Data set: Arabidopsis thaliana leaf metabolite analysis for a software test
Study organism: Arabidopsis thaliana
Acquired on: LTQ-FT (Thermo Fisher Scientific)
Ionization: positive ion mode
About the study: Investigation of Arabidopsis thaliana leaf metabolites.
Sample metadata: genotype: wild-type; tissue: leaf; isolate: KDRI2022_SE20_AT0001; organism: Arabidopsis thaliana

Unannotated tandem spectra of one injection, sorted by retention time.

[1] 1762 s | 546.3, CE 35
295.2 Th / 250; 301.2 Th / 206; 349.3 Th / 326; 367.4 Th / 284; 422.7 Th / 199; 429.6 Th / 535; 431.2 Th / 398; 432.2 Th / 999; 458.0 Th / 430; 459.1 Th / 629; 459.9 Th / 486; 460.6 Th / 889; 461.3 Th / 487; 473.0 Th / 814; 475.5 Th / 244; 486.3 Th / 453; 489.4 Th / 413; 491.4 Th / 325; 500.9 Th / 355; 503.3 Th / 388; 513.5 Th / 295; 515.0 Th / 335; 517.9 Th / 438; 519.1 Th / 633; 527.2 Th / 216; 528.2 Th / 223; 531.5 Th / 883; 532.1 Th / 217

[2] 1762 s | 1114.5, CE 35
769.4 Th / 33; 787.3 Th / 105; 805.4 Th / 588; 823.1 Th / 60; 877.3 Th / 71; 916.4 Th / 79; 934.3 Th / 98; 952.3 Th / 999; 967.3 Th / 83; 985.4 Th / 27; 1039.4 Th / 33

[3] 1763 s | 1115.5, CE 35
770.4 Th / 25; 787.3 Th / 37; 788.4 Th / 94; 805.4 Th / 246; 806.4 Th / 599; 823.2 Th / 26; 824.2 Th / 53; 877.4 Th / 31; 878.4 Th / 57; 917.3 Th / 84; 934.8 Th / 68; 935.5 Th / 88; 952.5 Th / 339; 953.3 Th / 999; 967.3 Th / 24; 968.3 Th / 105; 986.3 Th / 22; 1040.4 Th / 35; 1079.2 Th / 30; 1097.4 Th / 28

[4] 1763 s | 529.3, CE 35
229.1 Th / 102; 275.3 Th / 314; 289.3 Th / 82; 293.3 Th / 216; 294.4 Th / 69; 331.1 Th / 61; 349.3 Th / 999; 367.2 Th / 549; 443.2 Th / 269; 444.2 Th / 42; 445.3 Th / 49; 448.0 Th / 85; 456.1 Th / 84; 457.2 Th / 556; 459.5 Th / 123; 468.4 Th / 46; 470.4 Th / 97; 472.9 Th / 51; 485.4 Th / 70; 487.3 Th / 39; 493.3 Th / 51; 497.5 Th / 52; 501.2 Th / 149; 502.1 Th / 65; 511.1 Th / 458; 512.4 Th / 72; 514.4 Th / 134; 515.6 Th / 49

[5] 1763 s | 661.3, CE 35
590.2 Th / 37; 618.2 Th / 886; 619.2 Th / 999; 629.3 Th / 52

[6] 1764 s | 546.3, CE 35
231.5 Th / 153; 234.0 Th / 115; 349.5 Th / 165; 365.0 Th / 178; 391.9 Th / 183; 431.3 Th / 252; 445.4 Th / 178; 446.3 Th / 239; 459.1 Th / 144; 460.7 Th / 999; 461.4 Th / 323; 463.2 Th / 174; 473.0 Th / 230; 486.3 Th / 383; 490.5 Th / 124; 502.4 Th / 422; 503.3 Th / 530; 510.0 Th / 183; 512.9 Th / 252; 514.4 Th / 645; 515.5 Th / 470; 517.1 Th / 185; 518.1 Th / 347; 519.3 Th / 271; 520.1 Th / 318; 531.1 Th / 709; 537.7 Th / 317; 546.3 Th / 310

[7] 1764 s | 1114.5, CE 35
769.4 Th / 25; 787.3 Th / 87; 805.3 Th / 602; 823.4 Th / 43; 877.5 Th / 53; 916.4 Th / 90; 934.4 Th / 90; 952.3 Th / 999; 967.3 Th / 79; 1039.3 Th / 32; 1078.2 Th / 22

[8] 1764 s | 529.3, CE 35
231.2 Th / 49; 257.4 Th / 46; 275.6 Th / 97; 293.3 Th / 205; 332.9 Th / 115; 349.2 Th / 999; 349.8 Th / 66; 366.9 Th / 273; 392.3 Th / 129; 428.0 Th / 51; 429.1 Th / 90; 443.1 Th / 135; 456.2 Th / 79; 457.2 Th / 215; 469.2 Th / 78; 470.0 Th / 75; 471.1 Th / 57; 485.2 Th / 95; 488.1 Th / 88; 498.3 Th / 97; 500.5 Th / 85; 501.4 Th / 118; 502.3 Th / 108; 511.2 Th / 373; 512.2 Th / 69; 514.3 Th / 83; 515.2 Th / 94; 519.5 Th / 41

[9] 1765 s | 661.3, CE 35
590.2 Th / 31; 618.2 Th / 936; 619.2 Th / 999; 629.2 Th / 50

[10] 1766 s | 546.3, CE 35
304.3 Th / 291; 354.0 Th / 197; 358.8 Th / 137; 385.3 Th / 126; 388.1 Th / 230; 430.3 Th / 121; 432.2 Th / 190; 445.4 Th / 337; 450.3 Th / 149; 454.3 Th / 87; 459.2 Th / 494; 461.0 Th / 999; 462.2 Th / 155; 472.2 Th / 102; 473.6 Th / 337; 474.4 Th / 898; 486.5 Th / 302; 487.9 Th / 836; 501.3 Th / 206; 502.2 Th / 73; 505.3 Th / 101; 514.2 Th / 149; 515.3 Th / 154; 518.2 Th / 660; 527.1 Th / 68; 528.1 Th / 239; 531.3 Th / 466; 532.1 Th / 496

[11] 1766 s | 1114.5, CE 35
769.3 Th / 26; 787.4 Th / 94; 805.3 Th / 614; 823.3 Th / 57; 877.5 Th / 70; 916.4 Th / 95; 934.4 Th / 95; 952.3 Th / 999; 967.3 Th / 92; 1039.4 Th / 36

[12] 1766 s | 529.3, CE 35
150.5 Th / 49; 233.0 Th / 58; 275.2 Th / 89; 293.2 Th / 129; 308.7 Th / 154; 349.4 Th / 999; 350.1 Th / 93; 367.3 Th / 296; 382.2 Th / 115; 407.7 Th / 111; 410.3 Th / 113; 443.1 Th / 196; 456.5 Th / 273; 457.1 Th / 246; 458.0 Th / 105; 467.6 Th / 339; 469.3 Th / 52; 470.0 Th / 124; 471.2 Th / 49; 483.1 Th / 106; 484.6 Th / 76; 493.5 Th / 59; 498.3 Th / 61; 501.0 Th / 45; 501.9 Th / 194; 511.2 Th / 571; 515.2 Th / 198; 519.9 Th / 126

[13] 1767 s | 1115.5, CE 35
770.3 Th / 28; 787.4 Th / 56; 788.3 Th / 93; 805.3 Th / 405; 806.4 Th / 565; 823.2 Th / 28; 824.4 Th / 34; 877.4 Th / 37; 878.4 Th / 72; 916.3 Th / 50; 917.3 Th / 83; 934.4 Th / 50; 935.4 Th / 87; 952.3 Th / 547; 953.3 Th / 999; 967.2 Th / 75; 968.3 Th / 93; 1040.5 Th / 41; 1079.4 Th / 28

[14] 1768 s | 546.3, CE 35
164.4 Th / 88; 207.1 Th / 65; 255.1 Th / 100; 302.4 Th / 65; 319.2 Th / 103; 373.3 Th / 389; 397.0 Th / 116; 422.5 Th / 56; 445.2 Th / 312; 448.9 Th / 148; 459.1 Th / 618; 459.8 Th / 413; 461.2 Th / 153; 472.2 Th / 190; 475.2 Th / 229; 483.0 Th / 73; 484.9 Th / 42; 487.5 Th / 52; 488.2 Th / 232; 491.3 Th / 123; 502.1 Th / 433; 514.3 Th / 999; 515.3 Th / 52; 516.2 Th / 190; 517.6 Th / 240; 518.6 Th / 313; 527.6 Th / 42; 536.9 Th / 149

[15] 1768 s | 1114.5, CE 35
769.4 Th / 43; 787.4 Th / 100; 805.4 Th / 639; 823.1 Th / 48; 877.4 Th / 77; 916.4 Th / 81; 934.3 Th / 111; 952.2 Th / 999; 967.3 Th / 86; 985.3 Th / 26; 1039.5 Th / 33; 1096.3 Th / 20

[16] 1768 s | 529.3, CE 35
177.1 Th / 102; 275.4 Th / 174; 276.1 Th / 186; 293.2 Th / 195; 313.2 Th / 173; 331.2 Th / 149; 349.3 Th / 999; 362.9 Th / 123; 367.2 Th / 215; 376.0 Th / 97; 382.3 Th / 830; 383.3 Th / 382; 398.2 Th / 169; 441.3 Th / 146; 443.0 Th / 515; 444.2 Th / 423; 445.5 Th / 186; 447.8 Th / 86; 455.8 Th / 100; 457.4 Th / 575; 469.3 Th / 145; 470.4 Th / 192; 471.3 Th / 465; 485.3 Th / 301; 487.5 Th / 93; 501.1 Th / 116; 511.3 Th / 315; 529.0 Th / 320

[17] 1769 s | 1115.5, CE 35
770.4 Th / 27; 787.4 Th / 37; 788.4 Th / 72; 805.3 Th / 260; 806.3 Th / 599; 823.2 Th / 26; 824.3 Th / 48; 877.5 Th / 35; 878.5 Th / 61; 916.3 Th / 28; 917.3 Th / 92; 934.3 Th / 36; 935.3 Th / 83; 952.4 Th / 417; 953.4 Th / 999; 967.4 Th / 37; 968.3 Th / 89; 1040.3 Th / 36; 1079.3 Th / 34; 1097.5 Th / 22

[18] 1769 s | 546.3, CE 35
298.1 Th / 267; 301.1 Th / 167; 303.1 Th / 297; 337.4 Th / 167; 351.4 Th / 356; 370.4 Th / 331; 385.3 Th / 291; 391.4 Th / 999; 393.6 Th / 203; 404.6 Th / 645; 452.5 Th / 409; 453.2 Th / 281; 464.7 Th / 381; 465.4 Th / 343; 472.6 Th / 291; 485.4 Th / 187; 486.3 Th / 794; 496.5 Th / 410; 498.3 Th / 244; 502.4 Th / 479; 503.2 Th / 457; 512.2 Th / 273; 513.0 Th / 592; 514.1 Th / 688; 528.2 Th / 799; 529.3 Th / 303; 531.4 Th / 564; 546.5 Th / 402

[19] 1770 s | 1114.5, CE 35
769.4 Th / 36; 787.4 Th / 77; 805.4 Th / 652; 823.2 Th / 40; 877.4 Th / 67; 916.4 Th / 93; 934.3 Th / 99; 952.3 Th / 999; 967.3 Th / 83; 985.3 Th / 22; 1039.5 Th / 37; 1078.2 Th / 20

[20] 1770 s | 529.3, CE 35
293.2 Th / 263; 303.2 Th / 181; 313.2 Th / 320; 321.0 Th / 165; 349.3 Th / 999; 350.1 Th / 135; 357.2 Th / 590; 358.1 Th / 111; 365.1 Th / 183; 367.6 Th / 129; 374.4 Th / 137; 382.3 Th / 297; 383.3 Th / 797; 384.4 Th / 385; 425.3 Th / 278; 438.9 Th / 129; 441.4 Th / 226; 450.8 Th / 243; 457.2 Th / 175; 471.9 Th / 158; 473.1 Th / 370; 485.1 Th / 474; 494.1 Th / 111; 500.3 Th / 263; 502.0 Th / 133; 511.3 Th / 617; 512.6 Th / 185; 515.3 Th / 198

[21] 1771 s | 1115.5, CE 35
769.9 Th / 23; 787.4 Th / 36; 788.3 Th / 85; 805.3 Th / 221; 806.3 Th / 645; 823.4 Th / 25; 824.4 Th / 48; 836.3 Th / 21; 877.4 Th / 27; 878.5 Th / 71; 899.3 Th / 21; 916.3 Th / 29; 917.4 Th / 98; 934.4 Th / 31; 935.4 Th / 95; 952.5 Th / 310; 953.4 Th / 999; 967.3 Th / 24; 968.2 Th / 100; 986.3 Th / 25; 1040.5 Th / 34; 1079.1 Th / 24

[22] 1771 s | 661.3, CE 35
590.1 Th / 23; 618.2 Th / 362; 619.2 Th / 999; 629.1 Th / 43

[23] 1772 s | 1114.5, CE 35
769.3 Th / 22; 787.3 Th / 90; 805.3 Th / 599; 823.2 Th / 33; 877.4 Th / 70; 916.2 Th / 85; 934.3 Th / 82; 952.3 Th / 999; 967.3 Th / 86; 1039.4 Th / 26; 1078.2 Th / 24; 1096.2 Th / 22

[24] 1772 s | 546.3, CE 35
228.3 Th / 210; 273.7 Th / 232; 333.3 Th / 215; 369.9 Th / 274; 374.8 Th / 217; 386.3 Th / 190; 388.7 Th / 470; 390.5 Th / 586; 392.2 Th / 183; 405.3 Th / 291; 442.3 Th / 499; 452.1 Th / 299; 454.2 Th / 192; 460.1 Th / 202; 485.4 Th / 499; 486.3 Th / 190; 496.5 Th / 681; 497.6 Th / 741; 498.4 Th / 415; 501.4 Th / 357; 502.3 Th / 999; 504.8 Th / 461; 509.6 Th / 229; 528.7 Th / 308; 530.9 Th / 438; 533.2 Th / 663; 534.4 Th / 232; 537.2 Th / 407

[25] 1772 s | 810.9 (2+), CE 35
308.2 Th / 28; 456.2 Th / 21; 538.2 Th / 22; 555.4 Th / 20; 665.8 Th / 68; 666.5 Th / 69; 679.8 Th / 367; 680.4 Th / 278; 722.7 Th / 135; 727.6 Th / 28; 736.5 Th / 999; 737.4 Th / 90; 764.2 Th / 23; 788.0 Th / 165; 789.0 Th / 27; 792.8 Th / 31; 793.6 Th / 94; 994.5 Th / 49; 1065.4 Th / 47; 1066.5 Th / 33; 1164.5 Th / 144; 1165.5 Th / 126; 1221.5 Th / 52; 1222.6 Th / 34

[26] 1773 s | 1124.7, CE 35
864.5 Th / 25; 994.7 Th / 46; 995.6 Th / 69; 1038.6 Th / 34; 1065.7 Th / 450; 1066.6 Th / 999; 1096.6 Th / 33; 1105.9 Th / 116; 1106.7 Th / 230

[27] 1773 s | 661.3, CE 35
618.2 Th / 249; 619.2 Th / 999; 629.2 Th / 44

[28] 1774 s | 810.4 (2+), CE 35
308.3 Th / 36; 456.2 Th / 21; 666.0 Th / 144; 680.0 Th / 537; 680.9 Th / 46; 722.6 Th / 150; 723.5 Th / 29; 728.1 Th / 49; 736.5 Th / 999; 737.4 Th / 97; 787.8 Th / 118; 788.5 Th / 87; 793.1 Th / 49; 794.0 Th / 27; 801.6 Th / 51; 994.3 Th / 31; 995.5 Th / 20; 1065.4 Th / 83; 1066.5 Th / 32; 1164.5 Th / 159; 1165.5 Th / 110; 1221.5 Th / 74; 1222.5 Th / 34

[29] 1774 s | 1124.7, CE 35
994.6 Th / 24; 995.6 Th / 68; 1038.7 Th / 39; 1065.8 Th / 361; 1066.6 Th / 999; 1096.6 Th / 36; 1105.8 Th / 69; 1106.6 Th / 241

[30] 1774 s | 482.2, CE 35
213.0 Th / 50; 231.0 Th / 98; 316.8 Th / 243; 335.0 Th / 999; 446.9 Th / 64

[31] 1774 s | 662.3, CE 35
618.3 Th / 122; 619.2 Th / 587; 620.2 Th / 999; 630.2 Th / 43; 644.1 Th / 21

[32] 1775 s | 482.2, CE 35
213.1 Th / 49; 231.1 Th / 87; 316.3 Th / 62; 317.0 Th / 209; 335.0 Th / 999; 446.9 Th / 62

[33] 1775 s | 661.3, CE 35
618.2 Th / 210; 619.2 Th / 999; 629.2 Th / 40

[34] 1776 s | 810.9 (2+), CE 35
308.2 Th / 43; 456.2 Th / 30; 538.3 Th / 26; 555.2 Th / 34; 666.0 Th / 195; 666.9 Th / 22; 671.1 Th / 25; 679.8 Th / 498; 680.5 Th / 392; 722.7 Th / 220; 727.4 Th / 47; 728.1 Th / 30; 736.4 Th / 999; 737.0 Th / 693; 788.0 Th / 280; 788.8 Th / 28; 792.8 Th / 38; 793.5 Th / 124; 801.7 Th / 41; 994.4 Th / 54; 995.5 Th / 23; 1065.4 Th / 124; 1066.5 Th / 69; 1164.5 Th / 235; 1165.4 Th / 140; 1166.5 Th / 28; 1221.5 Th / 105; 1222.6 Th / 34

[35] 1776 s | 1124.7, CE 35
864.4 Th / 23; 994.6 Th / 30; 995.7 Th / 72; 1038.6 Th / 42; 1065.7 Th / 295; 1066.6 Th / 999; 1096.6 Th / 41; 1105.6 Th / 42; 1106.6 Th / 260

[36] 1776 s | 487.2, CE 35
339.2 Th / 27; 357.2 Th / 39; 399.2 Th / 391; 401.1 Th / 67; 443.1 Th / 999

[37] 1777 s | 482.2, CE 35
213.0 Th / 45; 231.0 Th / 96; 316.3 Th / 61; 317.1 Th / 239; 334.9 Th / 999; 447.0 Th / 68

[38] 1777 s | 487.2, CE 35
339.1 Th / 27; 357.1 Th / 36; 399.2 Th / 430; 401.2 Th / 81; 443.2 Th / 999

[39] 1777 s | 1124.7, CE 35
863.4 Th / 22; 864.4 Th / 21; 994.5 Th / 53; 995.6 Th / 66; 1037.6 Th / 22; 1038.5 Th / 38; 1065.6 Th / 599; 1066.6 Th / 999; 1096.7 Th / 40; 1105.7 Th / 149; 1106.7 Th / 230

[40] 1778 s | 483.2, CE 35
212.9 Th / 31; 214.0 Th / 29; 231.0 Th / 94; 232.1 Th / 39; 316.3 Th / 49; 317.0 Th / 141; 318.0 Th / 136; 334.9 Th / 999; 336.1 Th / 561; 446.9 Th / 45; 448.1 Th / 59; 464.6 Th / 20; 465.5 Th / 28

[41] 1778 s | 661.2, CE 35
618.1 Th / 217; 619.2 Th / 999; 629.2 Th / 40

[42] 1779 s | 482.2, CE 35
212.9 Th / 54; 231.0 Th / 102; 316.1 Th / 26; 316.9 Th / 236; 335.0 Th / 999; 447.0 Th / 63

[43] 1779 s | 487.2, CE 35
339.2 Th / 35; 357.2 Th / 34; 399.2 Th / 419; 401.2 Th / 77; 443.1 Th / 999

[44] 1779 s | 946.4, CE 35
459.0 Th / 50; 501.5 Th / 69; 617.2 Th / 126; 635.0 Th / 55; 635.7 Th / 126; 636.7 Th / 60; 645.3 Th / 59; 655.9 Th / 159; 688.2 Th / 51; 713.4 Th / 332; 714.5 Th / 124; 735.6 Th / 58; 742.3 Th / 74; 765.8 Th / 74; 766.6 Th / 52; 782.2 Th / 91; 784.3 Th / 62; 785.5 Th / 64; 788.2 Th / 85; 799.4 Th / 114; 817.1 Th / 48; 848.5 Th / 49; 884.4 Th / 114; 906.3 Th / 79; 914.4 Th / 120; 919.7 Th / 52; 927.4 Th / 999; 928.6 Th / 614

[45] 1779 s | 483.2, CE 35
212.9 Th / 70; 231.0 Th / 94; 232.1 Th / 36; 316.2 Th / 45; 317.0 Th / 238; 318.0 Th / 129; 335.0 Th / 999; 336.0 Th / 556; 446.8 Th / 24; 448.1 Th / 46

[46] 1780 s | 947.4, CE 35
308.2 Th / 226; 419.1 Th / 145; 422.9 Th / 101; 486.4 Th / 94; 592.2 Th / 98; 599.2 Th / 154; 605.5 Th / 209; 608.3 Th / 282; 638.4 Th / 99; 655.3 Th / 109; 669.1 Th / 123; 713.0 Th / 182; 715.4 Th / 679; 725.5 Th / 256; 735.2 Th / 242; 736.3 Th / 238; 754.5 Th / 189; 766.0 Th / 118; 766.9 Th / 183; 785.2 Th / 119; 819.7 Th / 130; 865.8 Th / 273; 900.7 Th / 158; 903.5 Th / 115; 911.4 Th / 110; 915.6 Th / 125; 920.6 Th / 188; 929.5 Th / 999

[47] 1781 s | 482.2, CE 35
212.9 Th / 63; 231.1 Th / 90; 299.1 Th / 22; 316.4 Th / 84; 317.1 Th / 196; 334.9 Th / 999; 447.1 Th / 59

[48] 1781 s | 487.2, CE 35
269.1 Th / 21; 339.2 Th / 39; 357.2 Th / 32; 399.3 Th / 358; 401.2 Th / 76; 443.1 Th / 999

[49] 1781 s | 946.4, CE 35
405.3 Th / 86; 457.1 Th / 58; 574.1 Th / 89; 584.0 Th / 79; 617.2 Th / 86; 635.3 Th / 102; 661.3 Th / 92; 668.5 Th / 109; 705.5 Th / 79; 713.4 Th / 323; 714.2 Th / 226; 744.3 Th / 60; 746.2 Th / 57; 767.1 Th / 61; 773.6 Th / 78; 774.4 Th / 52; 779.1 Th / 82; 783.5 Th / 243; 784.3 Th / 85; 785.4 Th / 82; 787.5 Th / 83; 813.2 Th / 86; 839.7 Th / 54; 867.5 Th / 54; 899.7 Th / 178; 914.3 Th / 62; 927.4 Th / 999; 928.5 Th / 812

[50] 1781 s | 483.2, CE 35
213.0 Th / 61; 214.0 Th / 33; 230.9 Th / 104; 232.0 Th / 40; 316.9 Th / 299; 317.9 Th / 150; 334.9 Th / 999; 335.9 Th / 640; 447.1 Th / 34; 447.9 Th / 53; 464.4 Th / 26

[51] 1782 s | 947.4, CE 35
439.6 Th / 156; 477.4 Th / 152; 493.3 Th / 206; 507.3 Th / 151; 575.0 Th / 133; 597.3 Th / 410; 637.2 Th / 225; 696.4 Th / 143; 711.3 Th / 383; 714.2 Th / 183; 715.3 Th / 227; 725.6 Th / 147; 741.4 Th / 189; 743.3 Th / 271; 749.4 Th / 180; 755.4 Th / 172; 784.1 Th / 188; 785.7 Th / 174; 795.3 Th / 324; 813.6 Th / 221; 832.2 Th / 142; 857.1 Th / 283; 860.4 Th / 147; 893.2 Th / 278; 896.5 Th / 174; 927.2 Th / 190; 928.6 Th / 746; 929.4 Th / 999
